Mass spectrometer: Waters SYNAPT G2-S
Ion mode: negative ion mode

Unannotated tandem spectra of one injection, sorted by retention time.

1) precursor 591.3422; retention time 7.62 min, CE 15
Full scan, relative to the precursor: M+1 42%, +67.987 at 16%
85.9989 62
154.0019 64
279.1595 62
305.1711 57
316.1600 62
387.2028 98
393.1706 86
417.1947 100
438.1617 88
449.3011 62
455.0421 57
456.2647 64
457.2742 57
511.7357 83
523.2264 79
545.2280 76
576.3517 67
591.3398 100

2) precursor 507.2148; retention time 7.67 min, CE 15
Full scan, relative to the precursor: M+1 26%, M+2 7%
285.1831 5
286.1870 3
287.1985 100
287.9565 4
288.2018 29
331.1840 8
331.1898 7
332.1913 5
463.2261 28
464.2291 5
465.2349 3
507.2126 56

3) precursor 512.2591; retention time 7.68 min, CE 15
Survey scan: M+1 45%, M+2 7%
96.9600 5
113.0234 9
207.0943 5
208.1408 4
222.0923 4
235.1680 12
263.2367 4
297.2381 8
298.2441 4
305.2081 8
335.2070 3
335.2178 5
337.2299 11
379.2456 4
432.3043 100
433.3068 32
433.4109 3
512.2607 100

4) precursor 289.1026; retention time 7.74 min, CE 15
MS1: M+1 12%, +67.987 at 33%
96.9611 74
96.9651 16
97.0300 8
99.9284 9
106.9813 23
120.0588 10
150.1023 14
155.9528 10
166.9867 9
173.0941 100
174.0976 8
179.1412 9
208.8655 14
230.1467 15
245.0909 12
245.1138 80
263.7300 12
274.8252 8

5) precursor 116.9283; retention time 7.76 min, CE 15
99.9254 100
100.9265 23
116.9292 70

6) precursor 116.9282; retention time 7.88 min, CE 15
99.9249 100
100.9250 28
101.9244 11
116.9275 73

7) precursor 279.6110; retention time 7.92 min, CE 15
96.9598 100
106.9788 11
106.9825 10
109.9932 11
124.0073 11
159.8925 15
183.0702 6
206.0467 7
208.8618 13
229.2831 10
238.1253 8
239.2000 7
251.0457 17
251.0517 22
252.0575 11
267.0769 73

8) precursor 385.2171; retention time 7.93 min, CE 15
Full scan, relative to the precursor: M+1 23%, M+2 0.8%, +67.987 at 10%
113.0245 72
116.9295 22
128.0319 23
138.8884 21
162.9049 20
199.0033 65
206.8968 28
211.0603 33
249.1847 48
275.1299 22
285.8313 25
317.1653 18
325.1795 25
327.1160 32
339.1275 29
339.1516 22
343.1809 26
385.2168 100

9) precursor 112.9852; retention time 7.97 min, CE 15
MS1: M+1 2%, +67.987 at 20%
99.9265 100
100.4934 13
101.7077 13

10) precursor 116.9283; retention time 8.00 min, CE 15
50.9172 11
99.9250 100
101.9238 40
101.9314 18
116.9270 14

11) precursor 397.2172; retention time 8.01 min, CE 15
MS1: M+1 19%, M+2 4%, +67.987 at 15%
96.9564 41
104.9306 67
113.0228 44
146.9194 63
175.0233 72
196.8194 47
200.8790 58
201.1306 42
221.1898 44
223.1693 100
225.0541 51
257.1736 67
268.8014 53
325.1772 51
335.2503 91
352.2523 47
364.0795 47
397.2200 100

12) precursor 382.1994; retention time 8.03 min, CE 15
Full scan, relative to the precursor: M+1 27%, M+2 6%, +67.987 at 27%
112.9374 35
127.1118 31
136.0871 44
136.9097 54
156.8927 46
171.1016 42
200.8804 81
201.1134 46
205.0155 40
214.9972 40
226.8797 60
227.1070 62
272.7808 44
280.7951 42
301.1742 90
336.1648 29
338.1479 100
339.2443 35

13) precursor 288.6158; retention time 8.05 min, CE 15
54.9852 9
67.9752 12
95.9542 16
96.9602 100
98.9555 16
124.0060 9
127.9577 10
128.8296 27
141.9890 17
154.0354 11
212.0437 13
227.8818 13
280.1385 19

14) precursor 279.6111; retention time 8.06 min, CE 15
79.9579 19
96.9593 100
98.9539 17
145.8968 19
152.0705 33
176.9804 18
198.0269 15
203.0378 19
217.8372 19
225.0608 15
251.0728 37
253.0530 14
253.0651 14
267.0778 25

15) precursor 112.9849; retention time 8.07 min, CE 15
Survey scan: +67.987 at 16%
64.3682 11
97.9309 13
99.9262 100

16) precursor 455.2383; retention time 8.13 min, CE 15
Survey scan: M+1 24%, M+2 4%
96.9596 9
98.9637 1
357.2790 1
372.7889 1
455.2387 100

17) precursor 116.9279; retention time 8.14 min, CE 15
62.0922 12
99.9247 88
99.9961 27
100.9260 100
116.9244 20

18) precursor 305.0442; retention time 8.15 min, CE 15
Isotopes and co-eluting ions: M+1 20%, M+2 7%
96.9591 100
128.8740 74
146.9142 32
199.1694 42
219.1313 33
236.0522 63
238.8374 65
252.3174 51

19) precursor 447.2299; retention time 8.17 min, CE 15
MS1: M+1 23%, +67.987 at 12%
57.0350 11
87.0078 8
95.0147 6
116.9276 18
121.9202 7
129.0205 10
154.9637 12
166.9991 14
181.9038 13
205.8775 8
227.7893 7
241.8916 6
266.8850 7
288.1708 8
329.2084 8
381.2201 11
405.1979 14
447.2261 100

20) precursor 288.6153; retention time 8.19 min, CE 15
62.0726 16
76.9660 14
79.9577 9
81.9708 24
96.9603 100
100.9348 12
117.9848 13
124.0048 16
129.8311 14
188.0492 11
206.1591 14
208.8655 15
224.0054 11
226.8729 12
229.0591 30
233.0204 9
251.8212 18
269.3259 11

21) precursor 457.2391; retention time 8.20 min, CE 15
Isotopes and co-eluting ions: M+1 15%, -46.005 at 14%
96.9599 10
98.9558 11
187.0065 9
194.9359 8
217.7679 18
300.9281 6
343.2532 8
343.2608 7
346.2817 13
349.3927 9
372.3091 10
389.2687 7
391.2805 100
391.3120 11
392.2791 26
393.2892 8
411.2300 11
457.2413 73

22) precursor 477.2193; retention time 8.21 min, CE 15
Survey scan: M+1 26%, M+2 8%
96.9609 3
136.9121 4
138.9101 4
196.0323 4
206.8880 3
230.8911 3
255.2393 3
256.7897 3
284.2627 3
290.7785 7
300.8019 4
384.1082 4
429.5182 4
430.2897 24
431.2867 11
431.3004 5
433.2209 5
477.2202 100

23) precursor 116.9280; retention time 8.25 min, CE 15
62.8952 8
68.9044 15
76.0970 10
84.0535 15
86.9444 6
99.9251 100
100.9246 17
101.9206 6
101.9237 19
112.8869 8
114.8417 12
116.9295 36

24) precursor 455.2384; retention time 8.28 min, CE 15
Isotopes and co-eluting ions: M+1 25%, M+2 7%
82.1068 1
96.9594 8
102.9491 1
106.9806 1
138.9145 1
190.0457 1
218.1243 1
281.0597 1
365.2607 1
387.2324 1
390.2325 1
390.7392 1
392.7186 1
402.1846 1
418.4897 1
419.2061 3
427.8128 1
455.2393 100

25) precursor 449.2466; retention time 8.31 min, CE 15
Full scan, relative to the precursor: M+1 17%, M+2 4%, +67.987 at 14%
78.9574 12
112.9846 14
113.0543 12
158.0539 9
221.0771 16
247.8159 13
253.2138 75
254.2203 18
271.1642 8
272.2110 12
289.2153 8
310.0647 9
325.1801 20
332.8778 8
347.9522 9
361.1196 18
382.8500 13
449.2460 100

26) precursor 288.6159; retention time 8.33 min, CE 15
63.0438 22
73.0437 27
82.9128 49
93.9940 34
96.9608 73
112.0478 32
139.8393 100
149.9139 25
151.1063 25
178.8753 48
178.9470 24
190.0390 22
194.0368 26
225.0870 40
247.2664 29
249.7878 36
263.0026 31
269.2040 38

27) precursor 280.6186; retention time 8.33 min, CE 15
96.9591 100
99.9251 28
116.9270 62
148.0684 81
188.8180 48
198.9021 39
218.8470 69
259.0960 30
267.0714 100
267.0766 89

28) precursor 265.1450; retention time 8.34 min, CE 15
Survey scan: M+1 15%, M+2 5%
95.9561 16
96.9604 100
138.9321 16
146.9039 14
159.8895 18
206.9371 11

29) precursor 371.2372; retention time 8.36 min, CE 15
129.9013 52
208.8646 38
209.8420 54
218.8513 56
220.2620 40
220.9574 34
241.0118 58
247.0968 100
261.0898 36
263.1634 30
292.7956 78
315.2422 44

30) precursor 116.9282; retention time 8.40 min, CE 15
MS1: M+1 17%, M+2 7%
99.9254 100
116.9270 37

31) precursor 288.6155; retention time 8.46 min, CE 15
83.9093 30
91.9306 39
98.0123 23
106.9788 24
124.0073 55
171.0296 29
174.1830 33
178.1210 28
181.9695 24
182.0081 53
198.0758 32
208.8678 48
249.7484 24
251.8469 48
252.7159 100
255.0459 52
281.0412 79
285.1918 30

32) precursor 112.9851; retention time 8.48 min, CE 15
62.0253 24
99.9241 100

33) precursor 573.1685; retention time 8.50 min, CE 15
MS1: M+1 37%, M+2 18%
192.9126 22
225.9244 17
256.8559 18
272.8895 18
275.8842 22
288.7639 14
363.1672 27
380.1442 23
439.3593 15
480.1921 20
492.6661 15
509.1970 14
529.1792 15
573.1719 100

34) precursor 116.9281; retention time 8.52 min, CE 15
56.0096 16
63.8846 18
76.0596 8
83.0275 10
99.9250 100
100.9281 9
116.9252 37
116.9303 24

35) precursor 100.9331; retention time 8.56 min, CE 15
99.9270 100

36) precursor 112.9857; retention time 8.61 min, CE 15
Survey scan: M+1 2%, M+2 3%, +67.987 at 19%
74.4467 15
99.0348 10
99.8415 23
99.9247 100
100.0482 22

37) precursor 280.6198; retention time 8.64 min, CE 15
59.0136 39
98.9563 24
124.0085 22
133.0287 29
144.8985 22
159.8905 100
183.0072 22
235.1712 28
268.0797 28

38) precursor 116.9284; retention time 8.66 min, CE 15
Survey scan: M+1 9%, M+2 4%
63.8883 8
81.1017 10
99.9261 100
100.9263 13
116.9274 22

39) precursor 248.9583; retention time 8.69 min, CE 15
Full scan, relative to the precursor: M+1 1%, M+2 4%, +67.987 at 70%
107.0470 56
145.8998 100
160.8910 67
234.1107 52

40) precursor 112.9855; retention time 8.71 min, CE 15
50.9800 20
53.9768 28
60.0764 22
82.8899 25
99.9252 100

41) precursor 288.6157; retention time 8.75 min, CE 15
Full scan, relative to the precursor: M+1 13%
79.9560 81
95.9513 76
99.9241 79
106.9827 45
246.1097 100
248.0900 76
254.8072 55
274.0746 45

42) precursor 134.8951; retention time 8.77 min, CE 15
99.9274 84
133.0226 100

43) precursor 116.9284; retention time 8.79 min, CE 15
52.0797 13
78.1092 14
85.9300 23
86.0782 31
87.9603 23
92.9388 13
99.9252 100
100.9262 16
108.0684 14
116.9274 42

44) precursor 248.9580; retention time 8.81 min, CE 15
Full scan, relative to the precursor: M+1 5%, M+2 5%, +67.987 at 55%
60.1471 57
94.7013 74
96.9602 40
99.9252 46
100.9348 100

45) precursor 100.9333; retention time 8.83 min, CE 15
76.5559 100

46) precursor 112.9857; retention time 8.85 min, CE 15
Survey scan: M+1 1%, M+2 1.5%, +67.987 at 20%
58.9799 11
67.9236 26
79.9344 19
99.9254 100
100.1230 31

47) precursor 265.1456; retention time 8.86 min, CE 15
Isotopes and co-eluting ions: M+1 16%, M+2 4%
96.9601 100
152.8932 35
154.0088 12
159.8925 31
160.8352 15
199.0380 19
218.9585 17
232.8204 12
252.0500 15
265.1476 70

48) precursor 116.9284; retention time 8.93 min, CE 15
62.0040 9
88.0126 10
97.9529 11
99.9254 100
99.9979 15
101.9223 11
104.9584 11
112.1046 14
116.9284 48

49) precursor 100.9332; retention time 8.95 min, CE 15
99.9263 100

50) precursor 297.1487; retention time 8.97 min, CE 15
98.9539 8
102.9382 17
113.9419 13
144.9054 8
145.0644 18
167.0698 8
170.0043 17
171.0662 12
183.0115 100
184.0103 8
186.1659 12
197.0297 14
199.0282 8
236.8964 19
238.8339 9
244.1535 9
253.2189 16
297.1506 77

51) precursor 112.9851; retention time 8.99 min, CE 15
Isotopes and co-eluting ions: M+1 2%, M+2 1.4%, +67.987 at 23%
75.0839 15
97.9301 27
99.9265 100
101.1227 20

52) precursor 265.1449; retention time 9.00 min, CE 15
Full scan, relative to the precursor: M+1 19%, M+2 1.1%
95.9538 8
96.9597 61
97.1032 9
137.0691 13
165.0362 15
177.9139 8
211.8798 6
220.9654 12
230.8319 11
232.8323 7
246.8298 12
265.1429 41
265.1479 100

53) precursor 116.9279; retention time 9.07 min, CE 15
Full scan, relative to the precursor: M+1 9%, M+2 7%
58.6394 17
79.2489 7
91.9957 9
99.9250 100

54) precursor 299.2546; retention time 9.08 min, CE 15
110.9400 13
138.9087 10
158.9853 17
183.0083 16
184.0768 11
200.0225 35
216.9115 21
271.2267 21
299.2540 100

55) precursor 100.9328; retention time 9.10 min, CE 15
99.9247 60
100.9322 100

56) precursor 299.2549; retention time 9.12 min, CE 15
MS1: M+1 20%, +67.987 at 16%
52.9283 3
82.9666 2
96.0202 2
99.9217 2
113.1231 4
122.8703 2
141.1308 2
142.1418 2
187.1326 2
210.7986 2
211.0978 3
240.0633 2
253.2520 2
267.8353 2
274.2854 3
278.2062 5
297.2406 4
299.2543 100

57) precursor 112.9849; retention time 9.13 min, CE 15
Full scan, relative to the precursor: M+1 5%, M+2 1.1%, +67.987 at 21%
56.9975 22
99.9248 100
103.4060 30

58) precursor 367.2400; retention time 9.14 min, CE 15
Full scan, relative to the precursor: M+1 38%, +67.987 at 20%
119.0502 31
144.9547 24
156.9222 26
160.9005 19
174.8673 29
181.9429 21
190.8533 13
217.9622 13
227.0210 29
243.0054 13
280.8976 23
286.0998 24
299.1965 41
299.2550 100
300.0417 19
307.1222 18
315.2504 21
331.7478 18

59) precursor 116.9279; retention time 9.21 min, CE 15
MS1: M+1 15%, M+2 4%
83.9322 16
99.9247 100
100.9250 15
116.9251 14
116.9292 14

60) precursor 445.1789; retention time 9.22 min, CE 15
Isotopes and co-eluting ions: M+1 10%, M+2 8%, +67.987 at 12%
85.0310 50
100.9340 70
139.9093 91
146.9209 43
150.9135 39
168.9346 66
180.8266 59
190.0863 36
192.9382 52
194.9044 89
196.8717 57
232.8257 36
281.0920 39
305.2465 36
332.0757 100
387.1986 75
401.3000 57
401.4789 39

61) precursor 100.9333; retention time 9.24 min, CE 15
100.9307 100

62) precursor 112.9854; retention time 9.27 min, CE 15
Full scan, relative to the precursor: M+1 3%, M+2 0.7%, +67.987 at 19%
52.6788 28
99.9252 100

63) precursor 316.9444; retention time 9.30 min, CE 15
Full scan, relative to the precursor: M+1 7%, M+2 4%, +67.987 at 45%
80.0267 66
96.9623 56
99.9246 72
112.9856 100
124.9443 47
145.9055 78
163.0394 47
166.8649 56
182.9865 75
200.8536 91
208.8672 69
268.9885 47
273.0490 66
280.7206 91

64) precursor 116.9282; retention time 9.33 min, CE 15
57.0217 14
99.9243 100
100.9253 13
101.9236 13
116.9277 19

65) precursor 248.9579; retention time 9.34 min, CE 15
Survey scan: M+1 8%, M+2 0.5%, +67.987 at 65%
99.9249 62
116.9287 100
121.0314 83
144.8929 79

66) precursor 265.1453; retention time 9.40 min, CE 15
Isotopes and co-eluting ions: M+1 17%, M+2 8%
79.0601 8
79.9581 6
96.9601 59
101.0965 4
103.9365 4
114.9892 5
164.9744 4
172.2239 4
200.1398 5
212.2719 5
215.9206 6
228.8266 7
230.1813 4
238.7843 4
242.1730 4
248.9020 4
257.1724 5
265.1449 100

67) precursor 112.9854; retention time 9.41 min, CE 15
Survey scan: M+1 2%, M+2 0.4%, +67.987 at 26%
89.2139 18
97.9301 14
99.9262 100
100.6150 12

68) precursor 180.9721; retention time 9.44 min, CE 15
116.9297 90
147.0454 100
147.8913 33

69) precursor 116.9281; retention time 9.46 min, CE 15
51.0228 15
51.8987 20
55.0555 25
60.0871 18
67.9019 16
72.9968 8
73.0106 19
82.9390 18
83.9304 7
97.0084 8
99.9256 100
100.9338 11
101.0615 9
101.9247 13
108.1024 16
116.9278 40

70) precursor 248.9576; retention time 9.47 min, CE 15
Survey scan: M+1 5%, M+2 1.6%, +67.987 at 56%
92.9040 58
112.9870 100
136.0127 54
183.1347 81

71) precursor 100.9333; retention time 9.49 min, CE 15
83.9298 100

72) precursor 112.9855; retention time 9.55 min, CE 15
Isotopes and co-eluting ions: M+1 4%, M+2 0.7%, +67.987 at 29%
63.4372 29
70.4791 8
71.2637 8
99.9267 100

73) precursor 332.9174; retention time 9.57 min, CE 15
62.0057 6
96.9609 6
97.9629 9
112.9896 15
116.9250 8
116.9297 6
132.9966 6
152.9034 5
183.1765 6
199.0392 6
225.8674 9
256.8071 6
265.1442 100
266.1435 9
266.1491 8
267.1428 6
269.1495 13
286.8418 5

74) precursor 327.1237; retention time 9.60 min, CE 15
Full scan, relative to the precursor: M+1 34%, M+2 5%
99.9251 24
100.9251 6
100.9345 12
116.9289 100
117.9288 8
118.9263 5
121.0566 8
159.9415 4
169.1574 5
234.9229 5
241.1767 6
265.1181 5
265.1231 5
283.1297 6
283.1370 9
285.1397 5
299.2550 11
327.1237 29
